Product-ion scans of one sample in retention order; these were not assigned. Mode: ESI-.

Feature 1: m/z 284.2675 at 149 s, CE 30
284.267   999, 59.014   97, 203.023   85, 219.949   84, 51.930   78

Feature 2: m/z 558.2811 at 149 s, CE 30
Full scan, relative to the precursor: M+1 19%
279.233   999, 476.280   114, 279.269   79, 61.988   56, 81.110   51, 61.069   50, 250.059   47, 285.190   45, 203.155   44, 137.826   42

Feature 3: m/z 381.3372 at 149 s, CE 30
217.004   999, 314.672   541, 194.191   498, 150.983   468

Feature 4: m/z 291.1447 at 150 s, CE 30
59.014   999, 291.148   590, 233.069   523, 150.076   414

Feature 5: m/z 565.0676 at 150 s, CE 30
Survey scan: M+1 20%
279.236   999, 399.083   421, 61.988   418, 199.971   411, 210.151   406, 111.029   392, 251.749   391

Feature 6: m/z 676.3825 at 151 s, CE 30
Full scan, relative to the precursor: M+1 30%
279.233   999, 115.040   907, 170.771   152, 87.009   151, 147.320   150, 266.634   150

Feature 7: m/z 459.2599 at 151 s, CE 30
59.014   999, 147.843   246, 87.008   220

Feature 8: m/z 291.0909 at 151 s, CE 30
59.014   999, 73.913   638, 282.938   584, 82.034   573

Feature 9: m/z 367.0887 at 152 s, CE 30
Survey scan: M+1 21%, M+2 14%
367.089   999, 351.058   242, 60.953   101

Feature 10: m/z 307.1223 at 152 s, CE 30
291.093   999, 294.900   487, 105.863   483, 112.147   430

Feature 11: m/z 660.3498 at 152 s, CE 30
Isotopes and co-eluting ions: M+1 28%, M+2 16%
141.017   999, 633.727   88

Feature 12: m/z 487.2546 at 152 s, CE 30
59.014   999, 154.820   576, 52.971   539, 429.399   531, 74.982   531, 115.017   480

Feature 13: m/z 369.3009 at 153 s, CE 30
59.014   999, 66.979   505, 75.986   428, 52.929   424, 83.030   419, 141.971   380

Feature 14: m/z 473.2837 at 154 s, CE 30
473.284   999, 59.014   353, 251.993   92, 97.066   84

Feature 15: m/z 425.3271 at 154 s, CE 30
425.330   999, 247.170   192, 59.014   172, 113.859   162

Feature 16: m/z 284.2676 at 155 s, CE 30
284.268   999, 166.224   105, 66.763   100, 61.395   97, 209.407   96, 50.023   96, 81.596   89, 69.210   88, 101.322   84

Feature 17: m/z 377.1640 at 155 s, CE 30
359.153   999, 59.014   201, 52.123   185, 329.982   163, 62.427   154, 245.323   152, 92.434   149, 55.883   148, 178.345   146

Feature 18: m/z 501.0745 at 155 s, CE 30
501.076   999, 353.036   780, 284.975   554, 59.014   548, 303.235   406, 120.985   166, 315.941   144

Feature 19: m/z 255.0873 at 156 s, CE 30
85.043   999

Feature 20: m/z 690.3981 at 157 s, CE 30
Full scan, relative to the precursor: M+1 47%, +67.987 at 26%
281.250   999, 169.051   345, 99.046   289, 674.198   280

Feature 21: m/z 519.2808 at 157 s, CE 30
59.014   999, 501.075   884, 61.988   619, 447.145   508

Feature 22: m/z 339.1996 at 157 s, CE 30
339.204   999, 97.882   130, 87.058   114, 68.014   111

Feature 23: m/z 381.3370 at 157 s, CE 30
217.004   999, 59.014   681, 153.155   532, 167.016   530

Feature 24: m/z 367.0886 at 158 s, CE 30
367.088   999, 58.952   201, 121.031   197, 246.728   176

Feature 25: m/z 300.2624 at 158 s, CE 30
300.263   999, 59.014   448, 160.857   157, 127.854   147

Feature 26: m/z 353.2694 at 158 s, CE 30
353.265   999, 271.226   560, 160.957   496, 120.971   452

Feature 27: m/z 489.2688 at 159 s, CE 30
283.112   999, 59.014   623, 87.009   495, 185.081   415, 113.061   363

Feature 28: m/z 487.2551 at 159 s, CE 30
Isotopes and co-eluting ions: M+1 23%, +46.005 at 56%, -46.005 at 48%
59.014   999, 177.097   646, 63.962   557, 291.951   493, 55.001   461, 120.112   453, 112.986   444, 54.015   427, 137.002   416, 77.872   410

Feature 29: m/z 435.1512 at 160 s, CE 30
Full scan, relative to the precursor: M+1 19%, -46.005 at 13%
435.151   999, 59.014   84, 113.061   51, 419.122   49, 256.158   41

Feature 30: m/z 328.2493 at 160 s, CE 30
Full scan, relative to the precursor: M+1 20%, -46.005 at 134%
59.014   999, 170.429   645, 87.009   593, 70.801   570, 55.447   566, 55.641   552, 65.783   512

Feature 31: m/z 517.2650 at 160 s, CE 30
59.014   999, 97.066   723, 113.061   701, 273.727   683, 61.988   668, 410.790   617, 87.009   570, 112.126   554, 401.073   549

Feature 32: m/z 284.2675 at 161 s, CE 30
284.268   999, 59.014   131, 113.873   94

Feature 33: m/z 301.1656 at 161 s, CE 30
59.014   999, 301.164   985, 87.008   176, 73.030   166, 56.995   162

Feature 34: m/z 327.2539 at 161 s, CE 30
327.257   999, 59.014   421, 309.243   246, 99.936   165

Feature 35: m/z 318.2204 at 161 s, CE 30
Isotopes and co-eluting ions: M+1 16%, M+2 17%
59.014   999, 235.975   373, 128.012   225, 188.897   218

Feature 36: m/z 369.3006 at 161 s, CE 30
59.014   999, 77.928   679, 67.971   669

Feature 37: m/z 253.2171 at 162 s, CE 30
253.217   999, 209.155   426

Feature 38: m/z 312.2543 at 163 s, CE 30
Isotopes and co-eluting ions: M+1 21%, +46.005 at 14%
59.014   999, 70.030   525, 153.093   452, 183.103   448

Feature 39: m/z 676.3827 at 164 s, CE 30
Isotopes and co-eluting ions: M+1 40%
115.040   999, 279.234   690, 193.165   124, 131.676   113

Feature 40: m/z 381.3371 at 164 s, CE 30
381.342   999, 299.260   286, 217.005   159, 282.139   100

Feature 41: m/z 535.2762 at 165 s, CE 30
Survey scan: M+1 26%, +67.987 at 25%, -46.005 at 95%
58.008   999, 114.889   905, 502.053   875, 506.139   826, 73.088   792

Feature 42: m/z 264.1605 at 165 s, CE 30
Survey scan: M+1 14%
264.160   999, 52.028   73, 131.075   72

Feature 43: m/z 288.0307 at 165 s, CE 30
59.014   999, 227.973   128, 69.073   56, 176.151   51

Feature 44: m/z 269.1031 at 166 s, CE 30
57.035   999

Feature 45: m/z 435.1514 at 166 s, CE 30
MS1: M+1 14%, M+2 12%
420.122   999, 61.988   822, 130.265   600, 66.382   599, 147.469   552, 53.934   542, 63.254   526, 50.547   490

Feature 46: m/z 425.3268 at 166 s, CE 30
425.329   999, 283.390   441, 64.200   423, 63.705   414, 69.504   386, 203.033   376, 269.552   363

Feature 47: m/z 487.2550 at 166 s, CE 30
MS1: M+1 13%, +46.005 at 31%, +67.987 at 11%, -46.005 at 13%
177.095   999, 59.014   341, 63.963   242, 427.052   188, 210.822   147, 198.040   143, 80.962   139

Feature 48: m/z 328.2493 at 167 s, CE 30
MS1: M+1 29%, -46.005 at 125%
59.014   999, 99.044   705, 119.088   702, 306.975   668

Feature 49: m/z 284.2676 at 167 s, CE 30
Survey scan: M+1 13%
284.268   999, 59.014   114, 222.509   83, 60.142   72, 76.292   69

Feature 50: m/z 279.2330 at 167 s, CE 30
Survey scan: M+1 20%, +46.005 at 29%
279.232   999, 59.585   76

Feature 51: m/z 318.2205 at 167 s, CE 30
59.014   999, 235.974   579, 87.009   396, 100.106   302, 195.169   272

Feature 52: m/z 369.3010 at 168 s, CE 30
369.305   999, 59.014   277, 351.294   220, 173.046   142, 137.055   139, 208.039   135, 177.067   132

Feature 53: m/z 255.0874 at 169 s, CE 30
255.232   999, 255.197   160, 255.124   15, 255.162   12, 255.260   9

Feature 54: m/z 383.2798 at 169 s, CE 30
59.014   999, 61.988   752, 339.235   599, 367.073   572

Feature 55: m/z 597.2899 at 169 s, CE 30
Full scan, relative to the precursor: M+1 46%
96.392   999, 63.131   964, 269.418   894, 377.157   861, 141.909   848, 171.402   847, 136.488   750

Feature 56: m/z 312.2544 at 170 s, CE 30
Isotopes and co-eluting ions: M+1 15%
70.030   999, 312.259   855, 59.014   593, 223.208   536, 149.991   341, 150.006   285

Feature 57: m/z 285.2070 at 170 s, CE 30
285.208   999, 59.014   610, 87.009   358, 267.198   278, 57.034   199

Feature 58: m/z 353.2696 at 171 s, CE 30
172.880   999, 90.882   960

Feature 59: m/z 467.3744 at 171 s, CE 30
467.374   999, 87.008   308, 114.908   275, 68.984   252, 213.999   245, 317.157   245, 103.057   240, 95.042   238, 271.337   231

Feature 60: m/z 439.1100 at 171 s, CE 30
395.296   999, 421.100   170, 338.226   144, 382.216   113, 339.233   55, 395.230   34, 59.014   32

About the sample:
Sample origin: Caenorhabditis elegans
Mass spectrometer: Thermo Orbitrap ID-X Tribrid
Time: day 1 adult
Material: whole worms (day 1 adults)
Medium: NGM plates with OP50, 51 mM NaCl
Genotype: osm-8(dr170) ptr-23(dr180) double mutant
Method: negative mode lipidomics, C18
Sample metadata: sample source: C.Elegans tissue
Study: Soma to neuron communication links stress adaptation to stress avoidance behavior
